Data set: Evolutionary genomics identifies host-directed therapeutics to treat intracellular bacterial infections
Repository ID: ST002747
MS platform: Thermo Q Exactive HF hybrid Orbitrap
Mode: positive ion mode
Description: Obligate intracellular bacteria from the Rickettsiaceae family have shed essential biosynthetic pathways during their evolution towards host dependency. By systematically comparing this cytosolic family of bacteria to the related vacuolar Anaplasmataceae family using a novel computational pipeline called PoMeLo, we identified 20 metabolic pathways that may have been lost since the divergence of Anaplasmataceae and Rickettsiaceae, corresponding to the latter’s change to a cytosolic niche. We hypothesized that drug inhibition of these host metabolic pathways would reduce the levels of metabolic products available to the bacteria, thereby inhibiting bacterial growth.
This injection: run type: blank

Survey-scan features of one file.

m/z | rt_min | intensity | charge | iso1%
822.524 | 5.02 | 1.2e5 | 1 | 48
354.161 | 5.02 | 7.8e4 | - | -
309.131 | 5.02 | 7.7e4 | - | -
716.301 | 5.05 | 2.4e5 | - | -
271.146 | 5.06 | 1.0e5 | - | -
662.233 | 5.06 | 8.3e4 | - | -
711.345 | 5.06 | 4.2e5 | 1 | 31
783.402 | 5.06 | 1.5e5 | 1 | 39
761.581 | 5.06 | 1.2e5 | - | -
752.372 | 5.06 | 8.1e4 | - | -
717.304 | 5.06 | 9.7e4 | - | -
780.551 | 5.08 | 4.2e5 | - | -
705.591 | 5.08 | 3.3e5 | 1 | 45
646.259 | 5.08 | 1.2e5 | 1 | 38
741.392 | 5.08 | 1.2e5 | 1 | 50
432.296 | 5.08 | 9.4e4 | - | -
722.512 | 5.08 | 9.4e4 | - | -
506.421 | 5.08 | 8.8e4 | - | -
578.522 | 5.08 | 7.9e4 | - | -
727.573 | 5.08 | 7.7e4 | - | -
377.230 | 5.08 | 1.2e5 | - | -
1269.528 | 5.08 | 9.3e4 | 1 | 51
541.451 | 5.08 | 7.6e4 | - | -
459.354 | 5.09 | 4.1e5 | 1 | 25
694.496 | 5.09 | 2.5e5 | 1 | 43
473.265 | 5.09 | 1.4e5 | - | -
249.254 | 5.09 | 1.4e5 | - | -
624.418 | 5.09 | 1.3e5 | - | -
239.149 | 5.09 | 1.2e5 | - | -
607.392 | 5.09 | 1.1e5 | 1 | 52
708.512 | 5.10 | 2.4e5 | 1 | 54
548.518 | 5.10 | 2.3e5 | 1 | 37
781.555 | 5.10 | 2.2e5 | - | -
566.479 | 5.10 | 1.2e5 | - | -
563.467 | 5.10 | 9.9e4 | - | -
426.431 | 5.10 | 9.7e4 | - | -
739.376 | 5.10 | 2.7e5 | 1 | 36
251.185 | 5.10 | 8.5e4 | - | -
839.515 | 5.11 | 2.9e5 | 1 | 49
808.586 | 5.11 | 2.8e5 | 1 | 50
